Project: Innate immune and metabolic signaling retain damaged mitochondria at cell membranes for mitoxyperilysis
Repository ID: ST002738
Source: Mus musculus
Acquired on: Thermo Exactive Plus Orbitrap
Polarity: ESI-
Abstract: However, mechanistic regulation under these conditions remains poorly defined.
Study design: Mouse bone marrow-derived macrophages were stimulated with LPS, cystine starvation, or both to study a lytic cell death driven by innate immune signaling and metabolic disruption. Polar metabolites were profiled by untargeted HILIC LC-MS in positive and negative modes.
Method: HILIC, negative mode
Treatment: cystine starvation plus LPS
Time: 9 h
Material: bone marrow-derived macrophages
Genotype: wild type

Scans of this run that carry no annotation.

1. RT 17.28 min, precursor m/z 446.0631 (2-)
#peak_mz,rel. int.
59.0133,61
74.0244,51
116.9725,73
118.0510,1000
141.0170,97
200.0542,275

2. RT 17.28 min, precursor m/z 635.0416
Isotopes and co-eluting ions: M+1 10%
#peak_mz,rel. int.
59.0133,233
141.0170,1000
142.0203,182
143.0211,249
223.0202,31

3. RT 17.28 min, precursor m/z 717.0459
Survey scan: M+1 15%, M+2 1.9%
#peak_mz,rel. int.
59.0133,170
141.0171,1000
142.0203,172
143.0212,206
223.0201,49

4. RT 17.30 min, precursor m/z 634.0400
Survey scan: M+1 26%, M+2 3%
#peak_mz,rel. int.
59.0133,225
60.0166,33
141.0170,1000
142.0203,339
223.0201,32

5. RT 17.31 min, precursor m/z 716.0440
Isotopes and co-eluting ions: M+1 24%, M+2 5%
#peak_mz,rel. int.
59.0132,169
141.0170,1000
142.0203,277
223.0201,51

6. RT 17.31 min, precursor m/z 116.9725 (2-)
#peak_mz,rel. int.
59.0133,1000
73.0291,133
116.9725,118

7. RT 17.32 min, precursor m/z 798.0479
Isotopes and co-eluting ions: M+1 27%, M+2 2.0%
#peak_mz,rel. int.
59.0133,143
141.0170,1000
142.0203,239
223.0201,75

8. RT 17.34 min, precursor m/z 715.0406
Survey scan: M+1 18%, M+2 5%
#peak_mz,rel. int.
59.0132,139
141.0170,1000
223.0201,63

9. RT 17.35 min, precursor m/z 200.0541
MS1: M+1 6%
#peak_mz,rel. int.
74.0244,343
118.0510,1000

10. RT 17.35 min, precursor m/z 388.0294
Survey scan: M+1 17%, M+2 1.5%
#peak_mz,rel. int.
59.0133,803
60.0166,186
141.0171,1000
142.0204,652

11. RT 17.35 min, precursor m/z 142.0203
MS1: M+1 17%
#peak_mz,rel. int.
59.0133,1000
60.0167,916

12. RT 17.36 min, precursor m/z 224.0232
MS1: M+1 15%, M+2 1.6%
#peak_mz,rel. int.
59.0133,1000
60.0166,478
141.0170,120
142.0203,241

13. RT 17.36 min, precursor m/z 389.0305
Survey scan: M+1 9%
#peak_mz,rel. int.
59.0133,854
60.0166,92
61.0176,180
141.0171,1000
142.0204,214
143.0212,572

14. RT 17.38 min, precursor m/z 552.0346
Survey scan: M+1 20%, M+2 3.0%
#peak_mz,rel. int.
59.0133,281
60.0166,47
141.0170,1000
142.0203,381

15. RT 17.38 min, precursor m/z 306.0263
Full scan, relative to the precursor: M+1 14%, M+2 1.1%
#peak_mz,rel. int.
59.0133,1000
60.0166,330
141.0171,410
142.0204,390

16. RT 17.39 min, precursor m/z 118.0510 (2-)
#peak_mz,rel. int.
72.0087,50
74.0244,1000
118.0511,225

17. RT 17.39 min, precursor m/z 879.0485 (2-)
#peak_mz,rel. int.
141.0170,1000
223.0201,121
305.0232,36

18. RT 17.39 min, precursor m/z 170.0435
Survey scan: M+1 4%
#peak_mz,rel. int.
59.0133,122
88.0402,1000

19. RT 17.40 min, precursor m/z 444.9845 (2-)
#peak_mz,rel. int.
59.0133,87
96.0091,116
116.9725,1000
127.0514,95
141.0170,149
153.0670,30
179.0464,71
221.0668,44
243.0485,39

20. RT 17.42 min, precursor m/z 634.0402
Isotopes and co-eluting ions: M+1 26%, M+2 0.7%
#peak_mz,rel. int.
59.0133,230
60.0166,31
141.0170,1000
142.0203,328

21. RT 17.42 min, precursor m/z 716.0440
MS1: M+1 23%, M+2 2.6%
#peak_mz,rel. int.
59.0133,167
141.0170,1000
142.0203,284
223.0201,49

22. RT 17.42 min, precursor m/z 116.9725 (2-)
#peak_mz,rel. int.
59.0133,1000
73.0291,161
116.9726,105

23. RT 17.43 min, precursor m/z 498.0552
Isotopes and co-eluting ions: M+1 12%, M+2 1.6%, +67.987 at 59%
#peak_mz,rel. int.
59.0133,483
88.0402,663
141.0170,1000
170.0436,886

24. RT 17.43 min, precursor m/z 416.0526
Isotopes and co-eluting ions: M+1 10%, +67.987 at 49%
#peak_mz,rel. int.
59.0133,533
88.0402,1000
141.0170,763
170.0436,854

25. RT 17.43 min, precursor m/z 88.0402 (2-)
#peak_mz,rel. int.
59.0133,165
60.0085,18
71.0135,22
88.0403,1000

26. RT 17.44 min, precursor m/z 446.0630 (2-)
#peak_mz,rel. int.
59.0133,65
74.0244,50
116.9725,73
118.0510,1000
141.0170,97
200.0542,280

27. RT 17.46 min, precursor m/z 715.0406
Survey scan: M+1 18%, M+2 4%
#peak_mz,rel. int.
59.0133,147
141.0170,1000
223.0201,62

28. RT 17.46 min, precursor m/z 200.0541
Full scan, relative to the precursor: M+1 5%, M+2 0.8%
#peak_mz,rel. int.
74.0244,335
118.0511,1000

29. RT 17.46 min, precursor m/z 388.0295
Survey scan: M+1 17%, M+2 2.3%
#peak_mz,rel. int.
59.0133,807
60.0166,195
141.0171,1000
142.0204,649

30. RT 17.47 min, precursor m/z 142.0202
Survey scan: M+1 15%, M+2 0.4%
#peak_mz,rel. int.
59.0133,1000
60.0167,969

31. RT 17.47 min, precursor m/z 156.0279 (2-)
#peak_mz,rel. int.
59.0133,81
74.0244,1000

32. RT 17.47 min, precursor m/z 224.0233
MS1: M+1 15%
#peak_mz,rel. int.
59.0133,1000
60.0166,468
141.0170,125
142.0203,251

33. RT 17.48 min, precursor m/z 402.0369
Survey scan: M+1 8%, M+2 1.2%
#peak_mz,rel. int.
59.0133,368
74.0244,1000
141.0170,498
156.0280,922

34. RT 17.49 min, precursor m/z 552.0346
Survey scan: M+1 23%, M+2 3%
#peak_mz,rel. int.
59.0133,269
60.0166,43
141.0170,1000
142.0203,387

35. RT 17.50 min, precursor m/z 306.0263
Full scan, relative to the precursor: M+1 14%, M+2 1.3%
#peak_mz,rel. int.
59.0133,1000
60.0166,312
141.0171,400
142.0204,400

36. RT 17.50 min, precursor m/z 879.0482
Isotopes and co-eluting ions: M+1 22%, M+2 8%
#peak_mz,rel. int.
141.0170,1000
223.0201,119
305.0231,38

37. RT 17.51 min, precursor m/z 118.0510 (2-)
#peak_mz,rel. int.
72.0087,56
74.0244,1000
118.0511,210

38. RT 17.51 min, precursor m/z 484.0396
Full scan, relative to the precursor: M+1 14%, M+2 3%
#peak_mz,rel. int.
59.0133,327
74.0244,704
141.0170,685
156.0280,1000

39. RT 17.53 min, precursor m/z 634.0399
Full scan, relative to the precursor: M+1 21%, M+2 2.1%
#peak_mz,rel. int.
59.0133,232
60.0166,31
141.0170,1000
142.0203,334
223.0200,32

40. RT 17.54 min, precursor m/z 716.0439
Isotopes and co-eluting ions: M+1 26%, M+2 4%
#peak_mz,rel. int.
59.0132,160
141.0170,1000
142.0202,284
223.0200,48
